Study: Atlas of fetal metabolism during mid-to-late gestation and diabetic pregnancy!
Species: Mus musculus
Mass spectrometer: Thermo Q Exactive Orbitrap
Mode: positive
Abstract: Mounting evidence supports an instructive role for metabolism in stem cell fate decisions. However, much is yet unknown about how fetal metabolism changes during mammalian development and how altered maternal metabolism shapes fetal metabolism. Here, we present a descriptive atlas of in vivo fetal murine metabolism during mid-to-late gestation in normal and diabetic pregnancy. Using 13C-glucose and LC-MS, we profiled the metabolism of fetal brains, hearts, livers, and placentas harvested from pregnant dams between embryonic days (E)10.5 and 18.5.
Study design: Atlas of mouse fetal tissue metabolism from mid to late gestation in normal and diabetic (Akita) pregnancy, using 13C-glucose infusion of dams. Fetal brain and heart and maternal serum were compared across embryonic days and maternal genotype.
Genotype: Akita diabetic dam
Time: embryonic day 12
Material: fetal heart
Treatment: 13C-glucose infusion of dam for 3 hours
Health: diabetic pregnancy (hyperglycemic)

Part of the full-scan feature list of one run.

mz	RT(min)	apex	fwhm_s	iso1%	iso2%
226.1585	23.14	2.5e4	17	-	-
313.3200	23.14	1.0e4	21	-	-
219.1485	23.14	8.2e3	61	-	-
194.1285	23.14	6.0e3	182	-	-
218.2108	23.20	6.8e4	24	12	-
122.0599	23.20	4.3e4	31	-	-
144.0805	23.20	2.4e4	24	-	-
195.1126	23.20	1.6e4	27	-	-
642.6002	23.20	5.7e3	43	-	-
130.0650	23.20	5.3e3	18	-	-
184.1691	23.26	1.8e4	41	-	-
138.0659	23.26	1.7e4	49	-	-
198.0545	23.26	1.3e4	21	-	-
230.9157	23.26	1.2e4	97	-	-
180.0803	23.26	7.6e3	14	-	-
212.0521	23.32	8.3e3	25	-	-
147.0549	23.32	6.7e3	25	-	-
208.9340	23.44	2.2e4	132	-	-
169.0014	23.44	1.1e4	160	-	-
136.1118	23.44	1.0e4	42	-	-
183.0171	23.44	4.3e3	65	-	-
270.3143	23.50	8.0e3	47	-	-
171.1199	23.50	5.4e3	29	-	-
178.9857	23.56	3.8e4	153	-	-
180.9811	23.56	1.5e4	146	-	-
210.9295	23.56	8.7e3	119	-	-
216.9786	23.56	7.5e3	137	-	-
298.3457	23.56	6.4e3	43	-	-
151.0321	23.56	5.5e3	21	-	-
232.9108	23.56	5.1e3	61	-	-
113.0597	23.56	4.6e3	36	-	-
230.2103	23.56	3.4e3	18	-	-
181.9965	23.62	7.5e3	133	-	-
196.9945	23.62	4.8e3	112	-	-
185.1279	23.62	4.0e3	43	-	-
266.9138	23.62	3.8e3	29	-	-
215.1382	23.62	3.6e3	29	-	-
200.9676	23.68	2.9e4	157	-	-
242.2832	23.68	2.3e4	51	18	-
214.2521	23.68	1.9e4	65	-	-
186.9520	23.68	1.6e4	146	-	-
147.0760	23.68	4.6e3	68	-	-
181.0140	23.68	4.2e3	79	-	-
171.0532	23.68	3.7e3	32	-	-
194.9968	23.74	3.5e4	144	-	-
207.0170	23.74	1.3e4	140	-	-
239.1279	23.74	4.1e3	83	-	-
224.9072	23.80	4.6e3	83	-	-
214.9829	23.86	2.2e4	147	-	-
196.0123	23.86	1.3e4	154	-	-
188.9475	23.86	6.6e3	126	-	-
170.9969	23.86	4.1e3	97	-	-
141.0654	23.86	3.5e3	51	-	-
234.0640	23.86	3.2e3	25	-	-
193.0014	23.93	9.1e4	150	-	-
198.0077	23.93	5.0e3	104	-	-
139.9875	23.93	3.7e3	29	-	-
140.0702	23.93	3.4e3	51	-	-
212.0242	23.99	6.0e3	157	-	-
366.0724	23.99	5.5e3	86	-	-
209.0122	23.99	5.4e3	98	-	-
322.0354	23.99	5.4e3	97	-	-
296.2571	23.99	4.5e3	94	-	-
210.0278	24.05	1.3e4	154	-	-
171.1198	24.05	5.6e3	18	-	-
249.9599	24.05	4.8e3	105	-	-
241.2155	24.05	4.1e3	112	-	-
212.1287	24.11	9.0e3	43	-	-
188.0265	24.11	3.9e3	72	-	-
194.0046	24.17	6.6e3	112	-	-
244.2625	24.17	5.4e3	32	-	-
202.9630	24.22	1.0e4	150	-	-
373.0231	24.22	5.2e3	122	-	-
139.0862	24.22	3.4e3	47	-	-
468.3875	24.22	3.3e3	32	-	-
371.3139	24.22	3.2e3	43	-	-
212.0717	24.28	7.9e3	47	-	-
322.9087	24.28	4.2e3	108	-	-
380.3352	24.28	4.0e3	57	-	-
195.1373	24.28	3.9e3	25	-	-
232.1899	24.28	3.6e3	25	-	-
596.2887	24.34	3.2e3	29	-	-
138.0545	24.40	3.6e3	29	-	-
250.1037	24.40	3.2e3	22	-	-
241.1787	24.46	4.4e3	111	-	-
424.3613	24.46	4.4e3	86	-	-
452.3926	24.46	3.8e3	43	-	-
344.2259	24.46	3.7e3	50	-	-
119.0854	24.46	3.3e3	18	-	-
421.3201	24.52	3.9e3	72	-	-
260.1482	24.52	3.5e3	54	-	-
194.1534	24.59	9.5e3	50	-	-
230.1298	24.59	4.8e3	29	-	-
212.0135	24.65	2.0e4	50	-	-
171.0531	24.65	5.4e3	29	-	-
324.1427	24.70	3.8e3	65	-	-
241.1437	24.70	3.4e3	72	-	-
212.0585	24.76	8.4e3	47	-	-
212.0774	24.76	6.4e3	32	-	-
171.1044	24.76	5.5e3	104	-	-
